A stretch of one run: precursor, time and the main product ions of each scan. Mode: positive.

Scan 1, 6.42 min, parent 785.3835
Ion m/z:
86.0977,124.9999,184.0730,185.0757,782.0624,783.0663
Abund:
3,4,100,7,1,2

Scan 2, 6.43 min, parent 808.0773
Ion m/z:
86.0977,124.9996,184.0732,185.0768,522.3578,526.3203,624.5051,647.4999,748.5020,784.5842,785.5624,785.6031,786.5898,787.5904,789.6060,805.0527,805.9978,806.5585
Abund:
1,3,100,1,1,1,6,1,7,3,2,1,1,1,1,1,2,4

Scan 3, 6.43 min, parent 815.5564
Ion m/z:
184.0713,219.1806,341.3104,478.3322,479.3745,503.3126,504.3311,504.3527,506.3680,528.3361,629.5332,630.5300,755.4656,756.5230,784.5566,785.5847,785.6124,798.5332,806.5656,808.5643,815.5596
Abund:
10,3,1,6,2,1,2,4,4,6,4,9,5,3,3,3,6,9,9,6,100

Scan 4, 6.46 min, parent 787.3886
Ion m/z:
86.0975,124.9993,184.0731,185.0754,186.0771,747.5689,772.5822,773.5748,784.0577,784.5831,785.5811
Abund:
2,4,100,29,12,1,43,2,1,43,2

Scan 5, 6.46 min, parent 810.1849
Ion m/z:
86.0976,124.9997,184.0732,185.0760,806.9819
Abund:
2,4,100,16,3

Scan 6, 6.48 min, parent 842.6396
Ion m/z:
184.0733,657.5767,784.5813,842.6378
Abund:
14,1,100,20

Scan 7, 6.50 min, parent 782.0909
Ion m/z:
86.0955,124.9999,184.0724,185.0748,502.3203,576.5183,626.5331,640.5100,695.5112,695.5368,731.5833,732.6240,734.5504,734.5720,735.5619,753.5890,759.5618,761.5765,772.5758,773.5768,780.0345,782.0914
Abund:
2,2,100,4,2,2,7,2,2,2,3,8,2,3,7,3,10,6,4,3,3,2

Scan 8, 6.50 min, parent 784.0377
Ion m/z:
86.0973,124.9989,184.0728,185.0761,766.5682,782.0576,782.1016
Abund:
1,3,100,4,9,2,1

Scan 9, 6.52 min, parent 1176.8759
Ion m/z:
184.0721,742.5764,743.5737,758.5817,759.5659,766.5696,767.5726,768.5838,772.5862,773.5800,784.5799,785.5850,786.5643,786.5922,792.6018,796.5799,797.5768,808.5748,808.5980,808.6204,809.5865,810.5977
Abund:
11,3,2,2,2,14,15,7,6,2,100,56,3,6,2,2,2,3,3,2,6,5

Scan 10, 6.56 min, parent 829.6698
Ion m/z:
86.0978,184.0739,185.0742,472.2517,500.2735,504.3395,531.3162,559.3494,601.5272,710.4854,742.5018,742.5754,770.4667,770.4924,770.5823,784.6074,808.5673,811.6423,826.8998,829.6788
Abund:
1,40,1,5,3,1,2,1,6,2,1,45,1,3,1,7,4,1,1,100

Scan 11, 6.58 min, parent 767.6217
Ion m/z:
124.9995,184.0728,185.0755,339.2884,526.3290,527.3301,625.5154,626.5209,765.1074
Abund:
2,100,16,2,2,3,3,42,3

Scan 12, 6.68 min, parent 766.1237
Ion m/z:
86.0982,124.9986,126.0034,184.0729,185.0752,186.0761,187.0816,188.0858,341.2999,579.5507,580.5381,581.5391,623.5458,625.5131,625.5648,707.5341,760.5531,760.5955,763.5959
Abund:
2,3,2,45,27,26,13,3,6,2,32,2,2,100,2,2,2,2,2

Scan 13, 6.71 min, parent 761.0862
Ion m/z:
60.0831,86.0977,124.9998,166.0621,184.0728,184.8497,184.8636,184.9617,185.0697,185.1673,478.3268,496.3376,504.3420,577.5156,758.1422
Abund:
1,6,13,2,100,3,2,5,5,3,2,5,2,2,9

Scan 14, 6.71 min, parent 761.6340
Ion m/z:
86.0975,124.9997,166.0618,184.0729,184.9612,185.0754,496.3396,497.3424,505.3471,578.5226,759.1423
Abund:
3,7,1,100,2,38,2,3,1,2,12

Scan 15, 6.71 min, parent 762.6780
Ion m/z:
86.0975,124.9999,184.0732,185.0761,186.0778,497.3446,498.3426,760.1330
Abund:
2,5,100,51,22,1,1,10

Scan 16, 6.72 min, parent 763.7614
Ion m/z:
124.9993,184.0730,185.0760,186.0773,187.0794,761.1439
Abund:
3,100,46,33,4,5

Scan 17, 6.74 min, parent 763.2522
Ion m/z:
86.0973,124.9991,184.0726,185.0756,186.0770,748.5827,760.1389,760.5792
Abund:
2,4,100,28,11,2,2,2

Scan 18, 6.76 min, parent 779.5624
Ion m/z:
184.0724,356.0793,478.3297,491.3005,504.3421,577.4907,577.5268,596.5310,610.5195,636.5363,637.5446,638.4269,638.5403,666.2989,720.5238,738.5331,760.5851,760.6127,761.5807,762.5956,770.6012,779.5579
Abund:
5,2,6,2,13,1,2,10,2,3,3,2,4,1,3,1,17,3,9,2,2,100

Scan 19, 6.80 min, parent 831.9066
Ion m/z:
184.0732,185.0762,786.6033,810.5972,811.6035,812.5927
Abund:
45,2,2,100,96,1

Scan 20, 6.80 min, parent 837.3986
Ion m/z:
86.0989,124.9999,184.0729,185.0763,186.0781,506.3631,526.3359,811.6035,833.8984,834.9135,834.9299,835.5988
Abund:
3,7,100,21,8,2,7,2,5,3,3,14

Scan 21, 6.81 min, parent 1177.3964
Ion m/z:
184.0751,733.5944,734.6021,756.5733,758.5544,758.5939,760.5754,760.5984,782.6067,783.5645,783.6415,786.5922,786.6243,787.5834,787.6072,810.5655,810.6041,811.6055,811.6229,834.5955
Abund:
17,10,21,3,9,13,29,3,12,9,15,90,28,3,3,21,100,25,3,22

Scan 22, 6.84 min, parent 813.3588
Ion m/z:
86.0975,124.9999,184.0733,185.0762,186.0777,798.5969,810.6019
Abund:
2,5,100,28,11,2,2

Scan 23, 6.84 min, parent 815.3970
Ion m/z:
86.0957,125.0002,127.0047,184.0728,185.0759,186.0777,187.0827,188.0802,509.3651,786.5902,786.6284,788.6209,797.6180,810.5944,811.6217,812.6139,813.5994
Abund:
2,6,2,100,47,44,7,2,3,9,3,7,3,20,8,10,9

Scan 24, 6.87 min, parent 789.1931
Ion m/z:
86.0977,124.9997,184.0733,185.0764,186.0774,786.0813,787.6058
Abund:
2,4,100,28,11,3,2

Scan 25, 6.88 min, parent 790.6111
Ion m/z:
125.0001,184.0722,185.0769,186.0779,187.0808,605.5508,788.0618,790.6125
Abund:
1,15,7,6,1,1,1,100

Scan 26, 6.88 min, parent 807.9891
Ion m/z:
125.0008,184.0733,185.0756,786.6002,787.6041,788.6091
Abund:
1,52,4,100,95,2

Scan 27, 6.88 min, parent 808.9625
Ion m/z:
86.0968,124.9997,146.9836,184.0734,185.0768,186.0776,603.5317,625.5166,749.5032,786.6005,787.5966,788.6025,789.6068
Abund:
1,2,2,96,11,5,3,21,20,40,90,100,35

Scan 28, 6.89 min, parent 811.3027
Ion m/z:
86.0974,124.9998,184.0731,185.0759,524.3725,807.9958,808.9982
Abund:
2,5,100,4,1,3,1

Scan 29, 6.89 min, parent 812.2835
Ion m/z:
86.0972,125.0002,184.0735,185.0763,808.9948
Abund:
2,4,100,17,3

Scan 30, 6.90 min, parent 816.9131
Ion m/z:
184.0744,185.0783,186.0764,187.0761,631.5613,633.5383,757.4949,757.5341,758.6004,786.5957,787.5745,787.6064,787.6445,788.6064,788.6310,810.5759,810.6009,810.6331,811.6055,812.6080,812.6451,813.9929
Abund:
76,19,26,9,27,24,7,9,9,100,4,44,5,46,22,7,29,10,93,62,14,12

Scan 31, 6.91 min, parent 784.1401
Ion m/z:
86.0966,124.9998,184.0724,185.0755,761.6103,765.6179,781.1042
Abund:
2,4,100,6,1,2,2

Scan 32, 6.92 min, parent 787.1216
Ion m/z:
86.0975,124.9998,166.0621,184.0726,184.9610,185.0746,502.3263,524.3690,603.5295,784.0717
Abund:
4,9,1,100,2,1,1,3,1,6

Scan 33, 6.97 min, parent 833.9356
Ion m/z:
184.0724,185.0782,628.5214,649.5167,650.5190,746.6030,774.5079,774.5894,775.6028,786.5840,786.6149,787.5777,787.6035,787.6364,788.5946,810.5728,810.5989,811.6045,812.6060,813.6190,830.9002,830.9531
Abund:
64,4,3,8,63,8,54,14,100,5,3,3,9,3,6,3,17,20,46,44,3,3

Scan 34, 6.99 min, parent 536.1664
Ion m/z:
73.0481,147.0655,149.0445,221.0839,221.0979,223.0630,225.0413,248.9897,281.0497,297.0737,299.0618,326.9660,341.0164,344.9716,359.0218,415.0332,415.0551,503.1014,519.1414,536.1653
Abund:
3,13,9,6,2,3,2,3,87,4,29,33,26,8,2,45,4,74,45,100

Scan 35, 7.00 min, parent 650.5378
Ion m/z:
119.0846,133.0998,135.1150,217.1953,259.2085,282.1786,339.2870,369.3450,615.4983,633.5165,633.5530,648.4261
Abund:
1,1,3,7,3,5,41,3,100,12,1,3

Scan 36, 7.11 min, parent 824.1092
Ion m/z:
125.0001,184.0722,185.0757,509.3766,528.3454,640.5617,651.5248,652.5333,775.5124,775.5406,776.5184,776.5405,794.5961,812.6129,813.6180,814.6167,815.6402,816.6366,824.1037
Abund:
3,100,11,2,4,3,6,5,4,2,2,4,9,40,26,4,2,3,15

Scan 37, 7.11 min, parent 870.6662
Ion m/z:
184.0725,812.6119,870.6601
Abund:
10,100,19

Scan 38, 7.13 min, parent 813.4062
Ion m/z:
86.0980,124.9996,184.0735,185.0759,524.3779,794.6031,795.6064,796.6055,810.0166,810.9993
Abund:
2,4,100,8,1,1,2,2,1,2

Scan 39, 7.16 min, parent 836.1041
Ion m/z:
125.0010,146.9774,184.0736,185.0737,630.5453,651.5324,652.5370,652.5883,673.5973,748.6360,762.5972,776.5269,812.6169,832.9011,833.9177,834.5841
Abund:
3,2,100,2,5,1,29,2,2,5,5,29,2,4,3,2

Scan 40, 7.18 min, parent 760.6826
Ion m/z:
86.0984,125.0008,184.0744,185.0774,742.6286,758.1971
Abund:
1,3,100,22,6,3

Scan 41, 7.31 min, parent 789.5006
Ion m/z:
86.0981,125.0004,184.0739,185.0769,787.0864
Abund:
1,3,100,14,4

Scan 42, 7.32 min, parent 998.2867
Ion m/z:
184.0782,221.0905,223.0616,267.0007,268.9807,281.0515,281.0806,297.0839,341.0191,355.0689,355.1024,359.0240,371.1043,389.1050,415.0323,429.0671,429.0926,445.1161,503.1106,519.1390,963.2540,998.2848
Abund:
2,4,2,1,1,8,1,3,7,21,1,1,25,1,1,1,18,15,7,2,23,100

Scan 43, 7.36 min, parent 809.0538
Ion m/z:
125.0004,184.0720,579.5295,580.5390,624.5640,625.5695,667.5564,721.5522,748.5455,749.5630,788.6100,789.6092
Abund:
4,100,9,13,10,73,19,12,6,83,39,6

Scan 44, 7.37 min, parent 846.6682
Ion m/z:
184.0723,788.6083
Abund:
26,100

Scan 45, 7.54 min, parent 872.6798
Ion m/z:
184.0736,219.1725,687.6285,813.5568,813.6279,814.6262
Abund:
17,1,1,2,1,100

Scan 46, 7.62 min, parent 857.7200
Ion m/z:
184.0730,781.6760,797.6567,799.6639,857.7149
Abund:
23,2,2,100,18

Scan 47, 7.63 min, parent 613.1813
Ion m/z:
268.0024,283.0476,284.0497,312.2649,313.2718,314.2762,315.2752,337.2712,338.2779,339.2830,340.2930,341.2935,341.3040,356.0626,357.0567,357.0739,358.0701,402.9857,416.0200,417.0310,577.5035,613.1841
Abund:
4,13,4,5,20,26,13,13,24,18,16,6,7,10,4,5,8,7,8,6,100,86

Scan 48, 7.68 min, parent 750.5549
Ion m/z:
88.1128,184.0738,361.2718,369.3493,750.5534
Abund:
9,2,2,2,100

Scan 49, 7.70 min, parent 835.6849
Ion m/z:
184.0735,652.5917,776.5895
Abund:
2,64,100

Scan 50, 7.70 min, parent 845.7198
Ion m/z:
184.0721,666.6317,787.6646,845.7171
Abund:
19,2,100,15

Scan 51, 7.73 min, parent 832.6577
Ion m/z:
184.0750,264.2646,355.0687,385.2759,447.3536,448.3415,517.8466,554.3353,612.6009,612.6383,630.6140,649.5007,691.5756,691.6102,773.5178,774.6369,774.6607,792.5308,803.1237,830.0012,832.6578
Abund:
5,1,1,1,1,1,1,1,4,1,6,1,1,1,2,10,1,1,6,1,100

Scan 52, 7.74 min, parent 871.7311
Ion m/z:
184.0732,811.6624,813.6831,871.7349
Abund:
18,2,100,11

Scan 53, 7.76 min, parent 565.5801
Ion m/z:
281.2954,282.2804,299.3087,309.3263,310.3089,310.3368,327.3363,548.3752,563.7621
Abund:
33,100,29,48,99,2,35,8,6

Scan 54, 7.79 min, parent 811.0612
Ion m/z:
184.0734,626.5820,627.5859,750.5774,751.5760,808.0595
Abund:
29,9,53,7,100,2

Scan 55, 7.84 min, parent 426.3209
Ion m/z:
162.9472,417.3086,426.3214
Abund:
4,27,100

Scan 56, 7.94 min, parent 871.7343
Ion m/z:
184.0727,811.6597,813.5947,813.6786,871.7364
Abund:
18,5,2,100,12

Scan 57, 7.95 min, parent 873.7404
Ion m/z:
184.0720,185.0790,690.5795,786.6044,801.6835,813.5264,813.5965,813.6569,814.5682,814.6019,814.6750,815.6906,873.7519
Abund:
19,2,3,3,2,1,2,2,9,4,7,100,8

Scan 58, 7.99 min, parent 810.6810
Ion m/z:
184.0737,262.2529,264.2685,282.2805,600.6127,612.6083,614.6138,630.6129,648.6301,669.6144,751.5729,792.6667
Abund:
58,2,25,3,3,13,3,41,7,2,2,100

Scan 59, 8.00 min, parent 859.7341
Ion m/z:
184.0731,640.6014,764.5845,801.6797,859.7302
Abund:
19,2,1,100,20

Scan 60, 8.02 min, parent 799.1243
Ion m/z:
149.0204,149.0320,167.0294,184.0764,265.2755,278.2867,279.1519,391.2772,493.4069,618.6050,618.6472,780.6263,780.6609
Abund:
15,12,3,40,20,34,12,60,5,18,6,20,100

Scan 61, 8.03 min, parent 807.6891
Ion m/z:
184.0735,185.0735,359.2560,360.2673,361.2879,362.2650,388.2834,388.3021,420.3215,421.3421,424.8722,447.3524,449.3497,458.0453,483.2647,624.4961,624.6272,666.5941,666.6180,748.6128,807.6891
Abund:
16,6,1,1,1,3,2,1,3,2,1,1,4,1,1,2,14,3,1,30,100

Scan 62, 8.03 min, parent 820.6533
Ion m/z:
184.0718,185.0697,521.3770,547.3956,577.4956,577.5174,577.5386,600.5989,618.6228,716.4594,761.5889,761.6201,762.6058,780.5663,791.1230,803.6373,820.6549
Abund:
6,1,11,7,1,3,2,2,4,5,1,2,1,5,5,2,100

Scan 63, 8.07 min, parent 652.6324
Ion m/z:
59.0623,99.0800,183.1724,263.2360,337.2757,339.2881,355.2815,355.3204,379.2826,381.3035,407.2993,407.3149,435.3354,519.4392,547.4711,575.4954,576.5673,592.3220,603.5358,603.5719,617.5414,652.6307
Abund:
12,3,3,6,26,27,19,13,14,8,3,5,13,17,13,8,4,5,13,3,40,100

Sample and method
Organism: Homo sapiens
Material: plasma
Time: visit 1
Clinical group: metabolic syndrome
Project: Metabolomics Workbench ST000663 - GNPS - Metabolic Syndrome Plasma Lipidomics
